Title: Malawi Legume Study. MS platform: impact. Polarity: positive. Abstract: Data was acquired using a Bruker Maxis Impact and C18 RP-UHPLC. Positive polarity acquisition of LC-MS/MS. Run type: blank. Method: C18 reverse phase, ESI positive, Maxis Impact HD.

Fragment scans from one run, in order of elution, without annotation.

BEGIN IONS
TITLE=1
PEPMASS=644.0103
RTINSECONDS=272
644.0106 100
568.5536 11
140.9999 11
558.3506 11
619.9114 10
316.8902 10
394.7769 10
378.9699 9
535.1092 9
618.0109 9
163.0136 9
179.1139 9
602.9403 9
509.1589 9
373.1483 8
84.9678 8
313.1944 8
598.9960 8
END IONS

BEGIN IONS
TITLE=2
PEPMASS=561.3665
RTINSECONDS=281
359.0120 100
314.1014 94
413.8876 94
435.9047 94
394.8940 91
529.1034 91
477.8630 89
363.9030 86
427.9660 86
531.9407 80
283.8588 77
448.4595 77
507.9804 74
405.4781 71
452.8795 69
439.4502 63
117.0932 60
448.9893 60
END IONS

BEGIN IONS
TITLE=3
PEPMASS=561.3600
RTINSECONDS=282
561.3644 100
398.6661 8
362.9301 8
413.1892 8
521.1484 8
416.9998 8
464.9770 8
506.5451 8
272.9023 7
442.4810 7
434.9651 7
475.0858 7
258.0576 7
300.0108 7
319.9001 7
353.9966 7
441.4913 7
534.9202 7
END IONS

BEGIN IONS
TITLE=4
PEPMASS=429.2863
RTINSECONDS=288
429.2800 100
405.9715 11
312.9531 11
319.1848 10
407.0556 10
184.9855 10
191.9465 10
427.3198 10
398.4622 9
360.0486 9
376.9718 9
293.0426 8
404.9835 8
153.0924 8
191.0219 8
227.0316 8
342.8476 8
387.1701 8
END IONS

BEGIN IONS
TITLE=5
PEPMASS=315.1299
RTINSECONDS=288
149.0594 100
105.0349 12
150.0634 12
250.9364 12
261.3238 8
141.0911 7
250.7487 7
217.0495 7
267.9237 7
141.9050 6
264.0841 6
307.0522 6
95.0491 6
276.9743 6
117.9974 6
229.0725 6
262.0262 6
148.9848 5
END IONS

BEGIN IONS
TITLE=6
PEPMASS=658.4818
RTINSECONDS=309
117.0924 100
175.1317 73
233.1737 59
291.2181 25
118.0961 19
407.3029 18
425.3136 16
658.4760 15
309.2169 13
349.2589 12
177.0245 10
226.9519 9
110.9821 9
619.3210 9
505.0238 8
118.0647 8
567.9636 8
623.0627 8
END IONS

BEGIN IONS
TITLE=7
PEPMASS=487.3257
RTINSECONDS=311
487.3248 100
431.0339 15
175.1203 13
162.1118 13
228.9980 11
445.4704 11
451.0549 11
156.9878 11
265.0233 10
485.0984 10
278.9356 10
376.9496 10
367.3232 9
170.8904 9
280.8951 9
136.9213 8
281.1291 8
134.0456 8
END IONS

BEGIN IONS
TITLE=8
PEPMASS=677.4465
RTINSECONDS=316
677.4449 100
422.8806 13
389.0690 11
227.1391 10
332.1741 9
472.8053 9
543.0316 9
97.0672 8
128.9951 8
395.0161 8
461.0197 8
615.0515 8
275.1290 8
355.0854 8
465.7198 8
598.4624 8
538.1365 7
625.5156 7
END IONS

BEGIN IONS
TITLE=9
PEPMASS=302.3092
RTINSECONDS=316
302.3077 100
134.0773 12
154.0269 10
133.1017 9
226.9562 9
271.0567 9
282.0052 9
116.9332 8
123.1144 8
154.9400 8
174.1333 8
254.8938 8
136.0623 7
201.0158 6
293.1147 6
220.8954 6
267.0521 6
217.1081 6
END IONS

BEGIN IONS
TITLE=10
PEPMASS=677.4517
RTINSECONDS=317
677.4466 100
548.9722 15
462.2858 14
454.9182 12
311.0237 12
466.7861 12
538.5013 11
305.0013 10
452.4508 10
468.2316 10
164.9285 10
200.9867 10
606.3502 10
218.0475 9
274.0273 9
644.0773 9
200.0496 9
540.5056 9
END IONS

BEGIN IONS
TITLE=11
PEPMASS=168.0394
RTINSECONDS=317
84.9609 100
143.9948 14
162.0051 10
131.9986 10
102.9733 8
85.9645 7
125.0900 7
144.9975 6
END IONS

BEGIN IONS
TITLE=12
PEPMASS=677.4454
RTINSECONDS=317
677.4438 100
609.9116 11
587.1870 10
357.2303 9
159.1240 8
525.6496 8
631.1049 8
148.9872 8
538.4941 8
622.4083 7
337.2130 6
675.0490 6
153.1839 6
554.4742 6
674.4927 6
78.1117 6
366.1336 6
598.2904 6
END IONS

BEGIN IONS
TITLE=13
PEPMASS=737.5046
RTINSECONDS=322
737.5103 100
184.0767 8
120.9877 7
163.0334 7
704.4675 7
435.2719 6
381.1912 6
669.1525 6
672.5378 6
357.1577 5
611.9456 5
646.9869 5
236.9972 5
413.4416 5
492.1685 5
527.1791 5
349.9791 5
485.9438 5
END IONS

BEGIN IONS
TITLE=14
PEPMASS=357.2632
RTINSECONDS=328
357.2603 100
176.0604 11
238.9814 9
280.9475 9
288.9197 9
290.9521 9
336.0427 8
196.0170 8
309.2480 8
355.2259 8
341.1433 8
337.1985 7
345.6701 7
97.1030 6
317.1370 6
335.0319 6
275.3133 6
305.9000 6
END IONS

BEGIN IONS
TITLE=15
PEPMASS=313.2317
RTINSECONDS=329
313.2333 100
149.0597 74
248.8156 14
174.9070 12
189.9940 11
290.9430 11
256.9236 11
149.0223 9
139.1459 9
173.0884 9
211.1508 9
265.0349 9
288.9799 9
299.0570 8
203.0229 8
129.1370 7
295.3115 7
304.1951 7
END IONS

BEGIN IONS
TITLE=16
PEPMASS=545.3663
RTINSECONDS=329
545.3636 100
493.3595 10
264.8467 10
274.1301 9
417.4888 9
240.1117 8
246.7361 8
327.9555 8
412.2775 8
493.1445 8
317.1752 7
357.0838 7
517.5369 7
463.0381 7
212.9534 7
503.9998 7
498.1522 6
529.1914 6
END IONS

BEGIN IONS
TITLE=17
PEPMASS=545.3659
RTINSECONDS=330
545.3639 100
285.9629 12
440.1487 11
503.3192 11
342.9946 10
187.0993 10
477.1892 10
361.0109 10
543.2211 10
145.0523 9
511.0455 9
543.1493 9
420.1725 8
499.0345 8
514.5305 8
243.0207 8
450.8428 8
475.5663 8
END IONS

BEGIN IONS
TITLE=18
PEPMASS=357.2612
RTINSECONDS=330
357.2603 100
355.2420 17
151.1671 14
195.9672 13
288.9333 12
296.0215 11
256.1764 10
172.9826 9
158.0226 9
286.9651 8
257.2290 8
332.2902 8
342.2392 7
99.0806 7
245.0434 7
259.0401 6
272.0129 6
288.8579 6
END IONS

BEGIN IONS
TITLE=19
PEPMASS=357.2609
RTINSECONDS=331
357.2580 100
236.9268 5
153.0346 5
159.1160 5
269.9482 4
247.1372 4
355.2750 4
287.0355 4
315.1487 4
315.9119 4
339.2254 3
265.0047 3
334.9153 3
255.1617 3
332.2110 3
212.8737 3
220.9317 3
130.8868 3
END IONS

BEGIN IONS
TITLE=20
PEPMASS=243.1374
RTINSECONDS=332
243.1371 100
142.1627 8
212.9557 8
125.0959 7
238.0416 6
174.9852 5
END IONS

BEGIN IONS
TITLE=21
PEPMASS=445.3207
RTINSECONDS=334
445.3172 100
250.9265 11
407.0545 9
377.0163 9
406.9348 9
420.0096 8
253.9393 7
113.0003 7
409.3227 7
410.1772 7
397.0727 7
434.0350 7
231.0387 6
268.9631 6
428.0368 6
443.3232 6
150.8947 6
403.1134 6
END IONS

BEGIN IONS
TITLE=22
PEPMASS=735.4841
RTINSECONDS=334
645.0156 100
447.2994 88
478.9110 78
686.8159 73
517.0092 68
571.1805 68
714.5345 68
168.0670 66
626.1547 63
704.6688 61
721.2844 61
334.0263 56
562.4722 56
579.8600 56
214.9794 51
697.0064 51
215.9937 49
344.0423 49
END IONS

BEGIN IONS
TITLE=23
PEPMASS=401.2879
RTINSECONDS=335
401.2890 100
149.0615 8
399.3153 8
214.0443 7
329.9228 6
306.1276 6
356.9998 6
399.2623 5
301.0431 5
359.0023 4
224.9157 4
238.9208 4
380.9926 4
257.1387 4
288.9117 4
305.9551 4
197.0073 4
369.2701 4
END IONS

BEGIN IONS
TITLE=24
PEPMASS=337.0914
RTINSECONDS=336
304.7705 100
165.9463 97
120.0781 94
246.9842 77
122.0291 68
324.3750 68
297.0909 65
176.9378 61
289.1256 61
195.0874 58
195.1252 58
264.0092 55
335.2305 52
END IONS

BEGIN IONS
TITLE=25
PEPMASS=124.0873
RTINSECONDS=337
124.0885 100
84.9593 22
END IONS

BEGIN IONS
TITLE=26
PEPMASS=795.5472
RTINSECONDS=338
795.5477 100
538.5308 7
643.8224 6
365.0693 6
600.3948 5
163.0728 5
350.0652 5
731.0784 5
406.1292 5
293.1348 4
136.9233 4
253.0434 4
265.9610 4
184.0733 4
321.0933 4
207.0087 4
621.0998 4
117.0933 4
END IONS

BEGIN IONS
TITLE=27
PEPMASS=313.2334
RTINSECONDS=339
313.2326 100
149.0596 27
205.0166 10
249.2235 10
261.0768 9
272.2869 9
194.9668 9
151.1361 8
273.0070 8
279.2369 8
280.0053 8
196.0619 7
247.0492 7
233.1379 7
192.0301 6
238.1115 6
268.9660 6
227.0553 5
END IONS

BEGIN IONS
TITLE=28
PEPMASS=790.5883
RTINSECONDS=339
790.5864 100
184.0752 96
400.0562 81
758.2852 62
770.9875 58
240.0258 54
751.0432 52
233.1755 50
248.9232 50
261.9387 50
611.1859 50
725.0859 50
306.0531 48
425.0320 48
86.0960 46
381.0548 46
757.1087 46
772.0347 46
END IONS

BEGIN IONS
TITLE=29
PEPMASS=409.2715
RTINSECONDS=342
409.2712 100
374.0394 9
394.0388 8
189.0379 7
201.1611 7
160.9087 7
206.9275 7
348.1475 7
87.0983 7
140.0394 7
316.8978 7
386.0597 7
275.0060 6
311.1858 6
344.8724 6
378.9328 6
406.7711 6
407.0685 6
END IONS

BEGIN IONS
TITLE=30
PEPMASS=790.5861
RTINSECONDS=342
790.5928 100
554.0078 36
180.1783 32
185.1688 32
661.0596 32
381.3457 30
383.1180 28
578.5748 28
735.9507 26
775.5503 26
769.1677 25
383.4382 23
633.4440 23
291.2215 21
560.0490 21
184.0723 20
186.0769 20
239.1028 20
END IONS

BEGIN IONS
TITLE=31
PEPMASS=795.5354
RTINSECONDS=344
532.1880 100
707.0334 100
140.0622 94
466.1886 91
133.9750 88
638.6821 88
779.1325 88
538.5217 81
351.9703 78
528.5038 78
661.7792 78
783.7162 75
791.5920 75
383.1833 72
561.9084 72
776.5741 72
626.9687 69
658.8016 69
END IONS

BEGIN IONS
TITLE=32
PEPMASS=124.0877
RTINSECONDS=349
124.0867 100
82.4790 7
END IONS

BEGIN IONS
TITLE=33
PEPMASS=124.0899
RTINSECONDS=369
124.0872 100
77.0374 6
82.9221 5
97.0777 4
108.9542 4
END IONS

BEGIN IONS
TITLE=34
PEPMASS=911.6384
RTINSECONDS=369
911.6310 100
743.0322 7
909.6921 7
876.1699 6
162.9154 5
401.9473 5
337.0126 4
343.0513 4
345.2821 4
571.0081 4
189.0753 4
386.7605 4
871.7819 4
351.0235 4
487.8510 4
755.0521 4
794.2686 4
884.1375 4
END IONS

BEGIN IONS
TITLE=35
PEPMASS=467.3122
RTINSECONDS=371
467.3107 100
392.0034 17
171.0284 14
128.9574 14
336.7517 12
211.1503 11
256.9490 9
295.3171 9
441.8485 9
172.0655 9
348.7201 8
427.0078 8
429.2879 8
464.3054 8
462.9703 8
94.0724 7
181.0153 7
313.3307 7
END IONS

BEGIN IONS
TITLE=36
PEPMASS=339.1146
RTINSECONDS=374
337.1053 100
337.0702 18
322.9632 14
85.0335 10
319.0568 10
165.0921 8
280.9755 8
125.0228 7
84.9603 7
205.0039 6
231.1236 6
241.1174 6
337.1949 6
311.8540 6
337.2711 6
311.0085 5
339.1122 5
123.0837 5
END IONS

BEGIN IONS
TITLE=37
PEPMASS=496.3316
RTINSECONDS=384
496.3324 100
88.0410 15
313.2733 13
106.0484 10
493.8192 9
117.0898 8
463.0022 8
174.0892 7
322.3539 6
439.2245 6
357.8866 6
194.9447 6
203.1154 6
215.1510 6
200.9143 5
411.9842 5
487.0460 5
232.8922 5
END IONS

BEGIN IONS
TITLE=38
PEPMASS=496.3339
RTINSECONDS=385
496.3345 100
184.0735 14
313.2763 12
117.0915 11
232.1274 9
215.1476 9
339.2951 8
229.0440 8
314.2022 8
389.2672 7
227.1351 7
155.0031 7
222.9044 7
273.1419 7
347.9791 7
373.1840 6
81.0330 6
244.1655 6
END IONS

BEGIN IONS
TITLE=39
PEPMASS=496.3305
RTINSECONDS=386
496.3315 100
186.1223 12
326.2610 8
493.3224 7
453.8134 7
238.8673 6
179.0086 6
89.0605 6
175.1346 6
476.7950 5
206.1056 5
101.0681 5
155.1401 5
215.1171 5
233.0366 5
287.9933 5
486.3244 5
494.2595 5
END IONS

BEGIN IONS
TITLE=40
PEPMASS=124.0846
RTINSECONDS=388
124.0878 100
79.0541 7
END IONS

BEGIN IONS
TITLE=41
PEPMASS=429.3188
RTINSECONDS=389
429.3217 100
292.9548 12
284.2598 9
386.7762 9
352.9993 6
201.0834 6
278.2514 6
305.1760 6
411.2470 6
167.9288 6
351.1856 6
427.3265 6
309.0472 5
229.0714 5
362.0215 5
427.3624 5
419.8126 5
292.2493 4
END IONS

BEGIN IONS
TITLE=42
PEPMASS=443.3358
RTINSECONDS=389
443.3329 100
395.8610 7
395.0844 6
180.8896 6
352.1225 5
149.0288 5
267.1294 5
204.9664 5
293.9135 4
226.0064 4
375.1729 4
399.0310 4
292.9143 4
401.2489 4
259.1164 4
375.8963 4
343.1472 3
405.2660 3
END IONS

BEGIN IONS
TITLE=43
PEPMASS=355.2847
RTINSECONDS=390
355.2803 100
331.3018 37
221.0054 12
79.0239 12
335.1550 11
339.1313 10
327.1710 10
117.0720 10
110.1052 9
164.1169 9
107.0531 9
353.3697 9
215.0810 8
353.1565 8
77.0049 8
288.9579 8
230.1388 7
295.9524 7
END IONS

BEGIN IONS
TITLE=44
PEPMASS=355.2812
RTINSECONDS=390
355.2825 100
331.3035 14
80.0236 7
153.1027 7
291.6864 7
132.0931 6
222.9346 5
170.1935 5
170.9758 5
310.8935 5
149.0962 5
313.3083 4
353.0533 4
337.2799 4
77.0435 4
290.9252 4
308.0984 4
332.1900 4
END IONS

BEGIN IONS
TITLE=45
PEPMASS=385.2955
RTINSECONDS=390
385.2966 100
212.0960 11
207.0141 8
191.0684 7
203.0339 6
310.2224 6
347.2939 6
383.0626 5
381.9881 5
216.0777 5
267.2591 4
END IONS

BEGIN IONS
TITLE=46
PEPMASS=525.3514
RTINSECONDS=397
525.3523 100
341.3033 36
421.2805 20
133.0934 14
509.4035 13
339.2900 8
342.2969 8
184.0695 7
327.2200 7
106.0485 6
341.2684 6
180.0830 6
458.9577 6
510.4230 6
223.1476 5
117.0918 5
170.0335 5
269.8806 5
END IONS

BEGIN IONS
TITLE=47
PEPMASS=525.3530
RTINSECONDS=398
525.3563 100
341.3075 20
117.0900 15
509.4091 9
133.0846 7
186.1227 7
342.2972 7
339.3028 6
86.0968 6
354.3033 6
81.0252 6
96.0887 5
353.8015 5
421.2791 5
278.8897 5
263.0874 5
337.1251 5
129.9886 4
END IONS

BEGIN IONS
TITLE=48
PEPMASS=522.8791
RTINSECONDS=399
341.3031 100
215.1436 64
117.0905 54
421.2640 54
413.0278 51
354.3006 50
349.1514 44
334.2123 43
118.0906 36
124.9976 36
233.1733 36
453.8512 36
391.2557 35
186.1073 33
186.1267 33
198.1135 33
357.8318 33
376.8795 33
END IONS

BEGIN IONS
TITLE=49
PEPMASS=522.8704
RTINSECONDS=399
233.1717 100
341.3084 70
342.2868 66
86.1014 62
292.2393 58
519.0935 53
153.0792 52
177.1131 50
101.0102 45
204.0698 45
339.3034 42
85.1033 39
299.2674 39
497.0355 39
98.9871 38
307.0179 38
509.3986 38
244.0245 36
END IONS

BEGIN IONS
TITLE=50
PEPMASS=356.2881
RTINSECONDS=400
356.2863 100
117.0766 50
331.2981 50
132.0886 33
289.2468 33
354.3208 32
107.0850 31
158.9643 29
253.0395 28
205.0589 22
311.1553 21
79.0220 19
316.1142 18
344.1677 18
351.3941 14
END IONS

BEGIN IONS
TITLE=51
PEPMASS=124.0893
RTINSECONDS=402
124.0867 100
121.0960 3
END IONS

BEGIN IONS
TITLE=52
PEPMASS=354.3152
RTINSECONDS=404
331.3034 100
90.9697 34
91.0000 33
77.0056 32
338.0941 32
276.1210 27
264.2714 26
149.0954 24
350.3062 23
333.3112 22
142.9742 20
302.8589 20
265.2820 19
END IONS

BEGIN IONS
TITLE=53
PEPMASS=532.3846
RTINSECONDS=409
532.3892 100
175.1354 75
117.0921 41
224.0116 28
99.9901 26
182.9943 25
198.9767 23
206.9533 23
313.0719 23
469.2834 23
529.3877 23
409.0500 22
479.2155 22
190.9650 19
295.8966 18
389.1690 18
195.0145 17
489.9890 17
END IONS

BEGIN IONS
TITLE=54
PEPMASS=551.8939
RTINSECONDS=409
186.1206 100
223.1342 72
549.3156 65
215.1507 49
204.0940 45
223.0640 42
298.3470 42
534.2952 42
157.1116 41
231.1383 38
385.1555 38
462.2874 38
282.1285 36
141.0361 35
369.3358 35
543.8895 33
117.0499 32
367.3053 32
END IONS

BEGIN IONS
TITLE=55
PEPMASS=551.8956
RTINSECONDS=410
117.0944 100
143.0781 96
326.9743 74
342.3174 74
517.3173 72
551.8881 72
543.3704 67
313.1224 65
516.2365 63
252.9124 61
528.3797 61
82.0245 59
291.2198 57
481.0251 54
313.0731 52
301.1339 50
549.1502 50
367.8750 48
END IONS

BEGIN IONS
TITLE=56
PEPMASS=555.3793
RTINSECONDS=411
339.1276 100
385.1363 94
463.1147 83
230.0954 81
506.3872 81
449.3006 75
497.2719 69
342.9792 67
162.9967 64
371.1134 64
537.2357 64
151.0187 58
214.9354 58
236.8981 58
447.2987 58
449.0035 58
467.9305 58
239.0921 56
END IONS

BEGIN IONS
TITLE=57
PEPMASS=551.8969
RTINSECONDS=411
186.1234 100
117.0923 56
520.1798 54
287.0832 51
503.3418 51
244.1659 46
300.9718 46
376.2576 46
480.0446 46
157.0970 43
175.1260 43
221.1356 41
101.0732 39
299.1486 39
382.3365 39
87.0415 38
233.1413 36
283.2051 36
END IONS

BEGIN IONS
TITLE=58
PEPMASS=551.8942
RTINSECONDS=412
175.1405 100
549.2161 98
117.0901 95
184.0779 88
505.5357 88
418.7921 79
178.9850 76
450.1705 76
516.3223 76
135.1037 74
303.2077 74
201.0181 69
81.0337 67
186.0871 67
289.0375 67
233.1665 64
123.0406 62
186.1254 62
END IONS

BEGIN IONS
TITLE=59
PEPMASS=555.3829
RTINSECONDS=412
555.3777 100
369.3406 31
551.9117 23
373.1228 22
503.3391 17
294.9567 16
186.1251 16
157.1037 15
389.2497 15
106.0525 14
176.1379 14
229.0988 14
168.0387 14
176.9415 14
552.6421 13
83.0094 13
310.9148 13
509.0418 13
END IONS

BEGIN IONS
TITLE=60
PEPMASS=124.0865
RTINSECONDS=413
124.0893 100
83.0556 6
114.9355 4
END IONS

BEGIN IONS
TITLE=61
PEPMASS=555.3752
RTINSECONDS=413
215.1413 100
555.3765 70
369.3576 61
264.9553 46
333.2151 46
527.6569 44
264.9036 43
285.9124 43
546.9067 43
332.8896 41
99.0429 39
282.1269 36
551.4153 36
226.9216 34
552.8986 34
313.2625 31
398.9311 31
229.8608 30
END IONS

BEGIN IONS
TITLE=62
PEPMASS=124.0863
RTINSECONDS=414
124.0873 100
107.0609 2
END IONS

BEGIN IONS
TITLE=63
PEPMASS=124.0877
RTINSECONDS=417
124.0880 100
84.0463 4
END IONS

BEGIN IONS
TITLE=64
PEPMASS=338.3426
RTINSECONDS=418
338.3436 100
286.2624 46
184.0728 28
263.1819 28
80.9490 27
139.1141 27
206.1955 27
224.0850 26
289.2122 25
322.3091 25
157.0133 24
245.0713 22
147.0792 21
183.0638 21
163.1310 19
END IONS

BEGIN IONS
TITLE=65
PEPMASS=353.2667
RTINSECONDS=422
353.2700 100
331.3081 17
338.3448 17
313.2908 16
332.3016 16
184.0725 14
331.2803 12
103.0626 12
265.2750 10
321.3181 10
280.1183 8
139.0786 8
109.1038 7
151.0014 7
295.1901 7
95.0862 7
310.3261 6
349.3175 6
END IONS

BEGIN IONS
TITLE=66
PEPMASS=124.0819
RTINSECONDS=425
83.0607 100
END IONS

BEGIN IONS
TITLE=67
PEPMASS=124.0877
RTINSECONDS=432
124.0868 100
102.9715 2
END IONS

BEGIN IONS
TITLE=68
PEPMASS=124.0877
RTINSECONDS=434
124.0875 100
83.0619 9
END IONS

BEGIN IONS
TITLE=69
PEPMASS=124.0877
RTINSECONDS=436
124.0891 100
123.0891 15
124.0330 7
123.9697 4
END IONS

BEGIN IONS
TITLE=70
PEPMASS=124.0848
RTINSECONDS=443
124.0877 100
83.0609 5
84.0472 3
END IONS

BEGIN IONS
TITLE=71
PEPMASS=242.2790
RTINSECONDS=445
128.9576 100
200.0794 94
176.1208 91
216.1219 81
125.0210 59
192.9987 50
END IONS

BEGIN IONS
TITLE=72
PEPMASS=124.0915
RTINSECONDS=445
104.8703 100
116.9449 60
84.0555 56
END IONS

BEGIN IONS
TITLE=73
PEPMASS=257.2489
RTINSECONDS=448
257.2509 100
81.0748 16
89.0625 15
139.1132 11
177.1584 9
146.1287 8
187.1705 7
96.0922 7
240.2391 7
95.0841 7
99.1175 7
83.0884 7
145.0182 7
153.1323 7
181.1602 7
215.2043 6
82.9496 6
222.1238 6
END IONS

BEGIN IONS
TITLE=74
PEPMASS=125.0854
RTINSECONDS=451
125.0887 100
115.9597 28
84.0875 18
116.9712 18
84.9616 12
END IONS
